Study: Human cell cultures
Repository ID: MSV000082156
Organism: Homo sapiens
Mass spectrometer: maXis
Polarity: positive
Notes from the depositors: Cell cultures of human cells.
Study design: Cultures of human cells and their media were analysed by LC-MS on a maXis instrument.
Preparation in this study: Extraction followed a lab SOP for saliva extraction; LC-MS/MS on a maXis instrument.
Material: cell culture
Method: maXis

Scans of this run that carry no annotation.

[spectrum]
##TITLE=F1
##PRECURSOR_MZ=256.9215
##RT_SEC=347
| peak_mz | intensity [%] |
| ----- | ----- |
| 253.9082 | 27 |
| 251.9134 | 70 |
| 249.8539 | 19 |
| 247.9456 | 17 |
| 237.8875 | 14 |
| 235.8853 | 13 |
| 233.9472 | 19 |
| 233.9010 | 100 |
| 232.9026 | 16 |
| 227.8685 | 16 |
| 215.8896 | 30 |
| 205.0199 | 26 |
| 169.8590 | 20 |
| 115.9700 | 21 |

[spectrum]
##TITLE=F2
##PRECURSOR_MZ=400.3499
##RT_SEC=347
| peak_mz | intensity [%] |
| ----- | ----- |
| 400.3455 | 100 |
| 385.2568 | 10 |
| 376.0255 | 9 |
| 374.8909 | 8 |
| 362.9910 | 7 |
| 343.2769 | 7 |
| 295.0572 | 8 |
| 294.8784 | 11 |
| 288.9744 | 8 |
| 267.9376 | 7 |
| 257.2116 | 14 |
| 255.0081 | 8 |
| 232.9257 | 12 |
| 114.9631 | 9 |

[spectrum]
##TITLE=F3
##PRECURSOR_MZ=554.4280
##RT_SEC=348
| peak_mz | intensity [%] |
| ----- | ----- |
| 552.4188 | 81 |
| 552.3963 | 97 |
| 539.0027 | 55 |
| 536.4178 | 58 |
| 528.5031 | 73 |
| 527.9862 | 50 |
| 488.0298 | 54 |
| 480.0827 | 51 |
| 439.9943 | 64 |
| 288.8617 | 50 |
| 228.9739 | 40 |
| 145.9885 | 100 |
| 137.9173 | 47 |
| 104.1095 | 59 |

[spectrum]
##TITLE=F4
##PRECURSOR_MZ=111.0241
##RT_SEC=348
| peak_mz | intensity [%] |
| ----- | ----- |
| 111.0206 | 14 |
| 109.4870 | 6 |
| 108.5198 | 100 |
| 99.5309 | 24 |
| 99.5118 | 15 |
| 98.5122 | 25 |
| 92.9427 | 20 |
| 88.0269 | 16 |

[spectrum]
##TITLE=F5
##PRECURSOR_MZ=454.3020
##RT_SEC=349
| peak_mz | intensity [%] |
| ----- | ----- |
| 454.2973 | 88 |
| 436.2860 | 51 |
| 431.7334 | 18 |
| 389.1158 | 22 |
| 387.6874 | 26 |
| 383.2675 | 20 |
| 352.8380 | 18 |
| 314.2760 | 33 |
| 313.2755 | 100 |
| 295.8073 | 24 |
| 282.2765 | 40 |
| 256.8279 | 27 |
| 109.1072 | 30 |
| 104.1109 | 24 |

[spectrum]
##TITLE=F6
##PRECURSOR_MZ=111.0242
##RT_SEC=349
| peak_mz | intensity [%] |
| ----- | ----- |
| 109.5137 | 13 |
| 108.5205 | 100 |
| 100.5135 | 17 |
| 99.5329 | 26 |
| 99.5154 | 74 |
| 98.0082 | 14 |
| 90.5251 | 15 |
| 90.5109 | 21 |

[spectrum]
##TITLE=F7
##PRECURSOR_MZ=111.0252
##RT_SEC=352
| peak_mz | intensity [%] |
| ----- | ----- |
| 109.5193 | 36 |
| 108.5185 | 62 |
| 100.0201 | 9 |
| 99.5146 | 100 |
| 98.0093 | 14 |
| 90.6784 | 11 |
| 90.5153 | 12 |

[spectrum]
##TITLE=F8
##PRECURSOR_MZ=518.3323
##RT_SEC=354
| peak_mz | intensity [%] |
| ----- | ----- |
| 515.8001 | 40 |
| 515.3069 | 100 |
| 493.9873 | 42 |
| 460.2412 | 35 |
| 459.4592 | 41 |
| 459.2443 | 61 |
| 431.3513 | 41 |
| 335.2618 | 37 |
| 319.2498 | 34 |
| 313.2684 | 46 |
| 146.9905 | 53 |
| 113.0594 | 43 |
| 103.0936 | 46 |
| 89.0624 | 58 |

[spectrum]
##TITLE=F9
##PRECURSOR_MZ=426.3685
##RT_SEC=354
| peak_mz | intensity [%] |
| ----- | ----- |
| 426.3658 | 100 |
| 404.7424 | 10 |
| 343.1337 | 12 |
| 340.8390 | 13 |
| 333.9988 | 8 |
| 259.1555 | 14 |
| 255.1412 | 13 |
| 247.7861 | 18 |
| 240.1020 | 15 |
| 216.8574 | 8 |
| 144.1144 | 15 |
| 137.1237 | 4 |

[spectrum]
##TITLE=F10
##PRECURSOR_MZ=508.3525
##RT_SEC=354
| peak_mz | intensity [%] |
| ----- | ----- |
| 506.2828 | 29 |
| 491.3798 | 29 |
| 486.7012 | 24 |
| 365.7756 | 29 |
| 313.2162 | 32 |
| 311.8599 | 25 |
| 282.0459 | 25 |
| 258.1083 | 32 |
| 243.1287 | 31 |
| 214.0725 | 35 |
| 184.0729 | 100 |
| 148.0054 | 29 |
| 145.0583 | 25 |
| 104.1087 | 25 |

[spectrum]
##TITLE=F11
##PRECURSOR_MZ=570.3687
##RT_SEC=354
| peak_mz | intensity [%] |
| ----- | ----- |
| 553.3427 | 5 |
| 552.3378 | 13 |
| 539.5009 | 5 |
| 533.8346 | 5 |
| 391.2129 | 4 |
| 332.9397 | 4 |
| 299.2011 | 5 |
| 258.1183 | 4 |
| 184.0728 | 100 |
| 104.1102 | 36 |
| 93.0729 | 4 |
| 87.1056 | 4 |

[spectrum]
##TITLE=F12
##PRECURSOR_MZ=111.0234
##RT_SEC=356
| peak_mz | intensity [%] |
| ----- | ----- |
| 111.0214 | 55 |
| 106.0222 | 100 |
| 101.9105 | 19 |
| 92.9789 | 33 |
| 91.0365 | 65 |
| 87.0030 | 64 |

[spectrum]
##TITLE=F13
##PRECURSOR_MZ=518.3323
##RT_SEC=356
| peak_mz | intensity [%] |
| ----- | ----- |
| 461.2548 | 43 |
| 459.2524 | 34 |
| 422.7955 | 13 |
| 395.1037 | 65 |
| 365.7521 | 47 |
| 314.2804 | 68 |
| 313.2678 | 35 |
| 275.8298 | 43 |
| 273.8954 | 56 |
| 246.7822 | 66 |
| 225.8405 | 60 |
| 221.0864 | 68 |
| 109.1075 | 80 |
| 98.1080 | 100 |

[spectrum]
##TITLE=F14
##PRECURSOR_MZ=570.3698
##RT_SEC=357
| peak_mz | intensity [%] |
| ----- | ----- |
| 540.9995 | 41 |
| 527.9863 | 30 |
| 507.6807 | 29 |
| 424.3704 | 27 |
| 383.9538 | 23 |
| 351.9420 | 25 |
| 343.1263 | 23 |
| 329.1470 | 24 |
| 298.8931 | 28 |
| 243.1392 | 27 |
| 241.9675 | 31 |
| 184.0772 | 100 |
| 177.0180 | 25 |
| 104.1093 | 35 |

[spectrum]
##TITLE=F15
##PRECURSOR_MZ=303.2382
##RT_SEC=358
| peak_mz | intensity [%] |
| ----- | ----- |
| 303.2346 | 100 |
| 267.7890 | 24 |
| 261.9387 | 22 |
| 261.8918 | 22 |
| 233.0500 | 22 |
| 189.1618 | 19 |
| 159.0813 | 31 |
| 149.1313 | 39 |
| 147.1173 | 18 |
| 137.1344 | 23 |
| 131.0853 | 20 |
| 115.9695 | 24 |
| 92.0584 | 21 |
| 91.0594 | 33 |

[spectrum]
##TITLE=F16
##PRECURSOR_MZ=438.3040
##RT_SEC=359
| peak_mz | intensity [%] |
| ----- | ----- |
| 419.0577 | 10 |
| 415.9770 | 15 |
| 395.2604 | 23 |
| 393.8454 | 14 |
| 285.3001 | 12 |
| 284.2961 | 25 |
| 266.2843 | 100 |
| 235.1198 | 22 |
| 218.0374 | 19 |
| 198.9410 | 18 |
| 193.0705 | 13 |
| 184.0770 | 19 |
| 179.1082 | 23 |
| 169.0337 | 19 |

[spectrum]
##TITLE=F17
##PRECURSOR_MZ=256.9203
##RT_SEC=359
| peak_mz | intensity [%] |
| ----- | ----- |
| 253.8999 | 62 |
| 252.9100 | 27 |
| 251.9117 | 41 |
| 234.9024 | 24 |
| 233.9026 | 100 |
| 232.8863 | 25 |
| 230.8886 | 21 |
| 227.9021 | 23 |
| 223.2172 | 32 |
| 215.8891 | 85 |
| 185.8958 | 25 |
| 171.1207 | 26 |
| 145.9598 | 21 |
| 118.9621 | 24 |

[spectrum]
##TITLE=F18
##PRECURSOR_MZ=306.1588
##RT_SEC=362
| peak_mz | intensity [%] |
| ----- | ----- |
| 304.3047 | 27 |
| 286.1389 | 26 |
| 274.9879 | 32 |
| 272.9887 | 44 |
| 258.0003 | 57 |
| 256.0214 | 100 |
| 255.0060 | 25 |
| 240.0069 | 25 |
| 239.2431 | 33 |
| 224.9378 | 37 |
| 222.1304 | 30 |
| 164.9265 | 30 |
| 162.9436 | 34 |
| 109.1034 | 25 |

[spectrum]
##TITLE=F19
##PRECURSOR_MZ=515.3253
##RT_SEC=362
| peak_mz | intensity [%] |
| ----- | ----- |
| 515.3192 | 22 |
| 481.2702 | 9 |
| 479.3319 | 10 |
| 478.3374 | 14 |
| 464.6969 | 10 |
| 459.2444 | 100 |
| 449.2006 | 18 |
| 437.4909 | 11 |
| 406.9040 | 16 |
| 313.2754 | 14 |
| 300.9405 | 9 |
| 239.0851 | 12 |
| 198.9693 | 13 |
| 104.1092 | 21 |

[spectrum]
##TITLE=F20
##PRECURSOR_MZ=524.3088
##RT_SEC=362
| peak_mz | intensity [%] |
| ----- | ----- |
| 524.3018 | 8 |
| 522.3561 | 58 |
| 185.0807 | 8 |
| 184.0747 | 100 |
| 184.0422 | 4 |

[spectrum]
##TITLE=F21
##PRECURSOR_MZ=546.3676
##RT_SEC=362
| peak_mz | intensity [%] |
| ----- | ----- |
| 544.3271 | 39 |
| 516.5417 | 24 |
| 511.7893 | 20 |
| 483.6646 | 17 |
| 460.9170 | 24 |
| 459.2551 | 24 |
| 309.9146 | 26 |
| 303.0079 | 36 |
| 301.1506 | 40 |
| 266.1476 | 23 |
| 256.0731 | 25 |
| 184.0767 | 100 |
| 131.9732 | 22 |
| 104.1081 | 40 |

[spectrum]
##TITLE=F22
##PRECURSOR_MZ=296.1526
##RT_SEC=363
| peak_mz | intensity [%] |
| ----- | ----- |
| 286.0334 | 57 |
| 283.7878 | 52 |
| 282.0161 | 47 |
| 257.0316 | 58 |
| 256.9164 | 88 |
| 256.0277 | 66 |
| 240.1195 | 100 |
| 221.0837 | 47 |
| 217.2009 | 80 |
| 196.9361 | 52 |
| 196.9133 | 70 |
| 161.0806 | 50 |
| 143.0698 | 65 |
| 112.9894 | 49 |

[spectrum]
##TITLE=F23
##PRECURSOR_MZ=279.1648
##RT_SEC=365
| peak_mz | intensity [%] |
| ----- | ----- |
| 277.1760 | 6 |
| 266.1642 | 6 |
| 263.2325 | 7 |
| 254.9637 | 10 |
| 205.0836 | 34 |
| 177.9531 | 7 |
| 167.0384 | 11 |
| 149.0527 | 8 |
| 149.0233 | 100 |
| 148.1281 | 10 |
| 95.0490 | 6 |

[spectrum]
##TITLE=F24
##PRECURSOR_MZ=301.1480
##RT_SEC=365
| peak_mz | intensity [%] |
| ----- | ----- |
| 281.1438 | 34 |
| 277.9077 | 32 |
| 272.8644 | 33 |
| 267.2250 | 10 |
| 265.8967 | 48 |
| 258.9157 | 66 |
| 257.0909 | 100 |
| 253.9099 | 60 |
| 243.8844 | 44 |
| 235.8970 | 48 |
| 209.1468 | 66 |
| 184.0861 | 79 |
| 99.0478 | 63 |

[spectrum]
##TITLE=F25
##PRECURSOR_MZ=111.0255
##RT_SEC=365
| peak_mz | intensity [%] |
| ----- | ----- |
| 109.5144 | 61 |
| 108.5186 | 65 |
| 102.6920 | 37 |
| 101.0092 | 7 |
| 100.5086 | 30 |
| 99.5115 | 100 |
| 98.5161 | 45 |
| 90.5286 | 45 |
| 90.5069 | 23 |

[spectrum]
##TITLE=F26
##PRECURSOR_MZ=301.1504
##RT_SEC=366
| peak_mz | intensity [%] |
| ----- | ----- |
| 285.2475 | 39 |
| 283.2643 | 100 |
| 283.0454 | 8 |
| 240.2453 | 29 |
| 226.1902 | 49 |
| 206.1970 | 55 |
| 174.8586 | 51 |

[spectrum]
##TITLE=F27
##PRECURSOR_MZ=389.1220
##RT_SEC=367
| peak_mz | intensity [%] |
| ----- | ----- |
| 387.2391 | 22 |
| 313.1821 | 27 |
| 301.0464 | 18 |
| 300.0565 | 28 |
| 285.0050 | 17 |
| 282.0480 | 26 |
| 281.8764 | 22 |
| 249.1284 | 28 |
| 225.0488 | 100 |
| 224.0671 | 31 |
| 223.0583 | 21 |
| 207.0245 | 23 |
| 184.0721 | 28 |
| 149.0496 | 25 |

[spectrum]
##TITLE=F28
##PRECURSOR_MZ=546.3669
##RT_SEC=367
| peak_mz | intensity [%] |
| ----- | ----- |
| 538.5001 | 14 |
| 529.3556 | 17 |
| 522.6635 | 21 |
| 483.8267 | 14 |
| 483.2826 | 27 |
| 466.9843 | 16 |
| 448.9378 | 15 |
| 396.9938 | 15 |
| 388.2246 | 18 |
| 383.9021 | 17 |
| 184.0748 | 100 |
| 184.0448 | 17 |
| 124.9987 | 27 |
| 104.1109 | 46 |

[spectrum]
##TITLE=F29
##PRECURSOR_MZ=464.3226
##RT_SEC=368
| peak_mz | intensity [%] |
| ----- | ----- |
| 460.9142 | 12 |
| 448.3336 | 40 |
| 422.8664 | 33 |
| 421.2350 | 28 |
| 412.7126 | 24 |
| 398.2177 | 30 |
| 345.1759 | 39 |
| 339.2465 | 57 |
| 310.3066 | 100 |
| 298.7700 | 13 |
| 293.3073 | 24 |
| 292.3024 | 25 |
| 189.0160 | 47 |
| 175.0319 | 28 |

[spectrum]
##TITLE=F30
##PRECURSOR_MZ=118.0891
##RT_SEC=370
| peak_mz | intensity [%] |
| ----- | ----- |
| 118.0869 | 100 |
| 82.0159 | 13 |
